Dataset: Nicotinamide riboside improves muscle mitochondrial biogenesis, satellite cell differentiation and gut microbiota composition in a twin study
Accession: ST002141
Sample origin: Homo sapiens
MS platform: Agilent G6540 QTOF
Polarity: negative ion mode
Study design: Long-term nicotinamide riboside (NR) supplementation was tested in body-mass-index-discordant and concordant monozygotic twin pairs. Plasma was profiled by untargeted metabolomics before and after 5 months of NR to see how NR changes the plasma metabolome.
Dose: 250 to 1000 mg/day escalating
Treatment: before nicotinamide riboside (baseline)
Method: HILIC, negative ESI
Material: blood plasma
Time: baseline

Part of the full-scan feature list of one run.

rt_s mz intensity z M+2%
319 680.999 1.2e3 - -
319 570.995 1.2e3 - -
319 712.998 1.1e3 - -
319 652.999 1.1e3 - -
319 460.996 1.1e3 - -
320 180.985 1.7e3 - -
320 423.000 1.6e3 - -
320 316.989 1.3e3 - -
320 576.987 1.3e3 - -
320 312.987 1.3e3 - -
320 536.997 1.3e3 - -
320 476.991 1.3e3 - -
320 343.045 1.2e3 - -
320 298.991 1.2e3 - -
320 316.948 1.1e3 - -
320 744.983 1.1e3 - -
320 364.997 1.1e3 - -
320 102.957 1.6e3 - -
320 504.998 1.5e3 - -
320 118.992 1.3e3 - -
320 596.997 1.2e3 - -
320 626.994 1.2e3 - -
320 220.987 1.2e3 - -
320 212.990 1.1e3 - -
321 300.993 1.6e3 - -
321 288.997 1.4e3 - -
321 274.994 1.3e3 - -
321 622.996 1.2e3 - -
321 584.995 1.2e3 - -
321 619.001 1.2e3 - -
321 719.001 1.1e3 - -
321 789.001 1.1e3 - -
322 396.994 1.7e3 - -
322 356.991 1.6e3 - -
322 295.053 1.2e3 - -
322 592.999 1.2e3 - -
322 728.998 1.1e3 - -
322 474.992 1.7e3 - -
322 242.052 1.5e3 - -
322 242.989 1.5e3 - -
322 486.997 1.4e3 - -
322 420.996 1.4e3 - -
322 366.993 1.3e3 - -
322 192.990 1.3e3 - -
322 352.996 1.3e3 - -
322 434.999 1.3e3 - -
322 781.000 1.2e3 - -
322 558.994 1.2e3 - -
322 722.995 1.1e3 - -
322 879.010 1.0e3 - -
323 306.996 1.6e3 - -
323 532.997 1.4e3 - -
323 562.998 1.3e3 - -
323 616.999 1.2e3 - -
323 373.004 1.1e3 - -
323 412.990 1.1e3 - -
323 672.996 1.1e3 - -
323 458.994 1.3e3 - -
323 524.993 1.2e3 - -
323 510.998 1.2e3 - -
323 542.992 1.1e3 - -
323 702.987 1.1e3 - -
323 1034.995 1.1e3 - -
323 698.994 1.1e3 - -
323 634.999 1.1e3 - -
323 520.992 1.1e3 - -
324 218.989 1.7e3 - -
324 518.993 1.6e3 - -
324 402.995 1.4e3 - -
324 568.997 1.3e3 - -
324 590.995 1.3e3 - -
324 552.996 1.2e3 - -
324 346.994 1.2e3 - -
324 602.996 1.2e3 - -
324 438.997 1.2e3 - -
324 654.999 1.2e3 - -
324 576.996 1.2e3 - -
324 578.997 1.1e3 - -
324 711.007 1.1e3 - -
324 216.990 1.1e3 - -
325 550.998 1.7e3 - -
325 450.995 1.5e3 - -
325 342.986 1.4e3 - -
325 383.000 1.3e3 - -
325 754.998 1.1e3 - -
325 664.998 1.1e3 - -
325 895.005 1.1e3 - -
325 608.991 1.0e3 - -
325 546.996 1.5e3 - -
325 386.992 1.5e3 - -
325 604.998 1.4e3 - -
325 516.998 1.4e3 - -
325 436.995 1.3e3 - -
325 544.991 1.3e3 - -
325 392.993 1.2e3 - -
326 418.993 1.7e3 - -
326 444.986 1.6e3 - -
326 368.991 1.5e3 - -
326 149.045 1.5e3 - -
326 589.000 1.3e3 - -
326 536.998 1.2e3 - -
326 428.993 1.2e3 - -
326 632.998 1.2e3 - -
326 190.994 1.2e3 - -
326 611.002 1.2e3 - -
326 422.997 1.2e3 - -
326 209.004 1.1e3 - -
326 731.002 1.1e3 - -
326 304.989 1.6e3 - -
326 494.983 1.6e3 - -
326 180.974 1.5e3 - -
326 500.994 1.5e3 - -
326 256.989 1.4e3 - -
326 522.997 1.4e3 - -
326 176.998 1.4e3 - -
326 348.997 1.4e3 - -
326 318.994 1.3e3 - -
326 322.997 1.3e3 - -
326 647.000 1.3e3 - -
326 414.992 1.2e3 - -
326 330.987 1.2e3 - -
326 312.992 1.1e3 - -
326 236.997 1.0e3 - -
327 530.997 1.5e3 - -
327 254.991 1.5e3 - -
327 430.994 1.4e3 - -
327 322.990 1.3e3 - -
327 651.007 1.3e3 - -
327 534.995 1.3e3 - -
327 677.005 1.2e3 - -
327 284.994 1.2e3 - -
327 638.995 1.1e3 - -
327 257.003 1.1e3 - -
328 602.995 1.2e3 - -
328 555.001 1.1e3 - -
328 450.996 1.3e3 - -
328 526.993 1.1e3 - -
329 468.997 1.2e3 - -
329 568.993 1.1e3 - -
329 464.997 1.3e3 - -
329 458.989 1.2e3 - -
330 406.993 1.6e3 - -
330 392.989 1.3e3 - -
330 531.001 1.1e3 - -
331 564.999 1.7e3 - -
331 338.998 1.6e3 - -
331 344.987 1.4e3 - -
331 704.989 1.0e3 - -
331 442.996 1.1e3 - -
332 476.989 1.1e3 - -
334 406.994 1.3e3 - -
334 520.991 1.1e3 - -
334 259.000 1.0e3 - -
334 422.991 1.0e3 - -
337 350.989 1.2e3 - -
337 416.992 1.1e3 - -
337 392.985 1.1e3 - -
337 412.992 1.0e3 - -
338 472.993 1.2e3 - -
339 356.991 1.4e3 - -
339 432.996 1.2e3 - -
339 316.989 1.0e3 - -
340 527.000 1.1e3 - -
340 862.998 1.0e3 - -
341 414.993 1.3e3 - -
341 448.992 1.1e3 - -
341 574.996 1.1e3 - -
341 564.993 1.1e3 - -
341 611.000 1.0e3 - -
342 482.990 1.5e3 - -
342 390.996 1.4e3 - -
342 424.989 1.4e3 - -
342 450.990 1.4e3 - -
342 344.985 1.3e3 - -
342 560.999 1.2e3 - -
342 420.997 1.2e3 - -
342 370.997 1.2e3 - -
342 538.993 1.2e3 - -
342 554.995 1.1e3 - -
342 610.990 1.1e3 - -
342 650.999 1.0e3 - -
343 430.992 1.3e3 - -
343 518.996 1.2e3 - -
344 186.103 1.3e3 - -
344 669.000 1.1e3 - -
344 486.993 1.0e3 - -
344 580.993 1.3e3 - -
344 464.993 1.2e3 - -
344 322.990 1.2e3 - -
345 344.988 1.4e3 - -
345 350.991 1.4e3 - -
345 715.000 1.1e3 - -
345 615.001 1.2e3 - -
345 368.993 1.1e3 - -
346 378.998 1.3e3 - -
346 406.991 1.2e3 - -
346 649.001 1.2e3 - -
347 434.995 1.4e3 - -
347 433.000 1.3e3 - -
347 486.999 1.3e3 - -
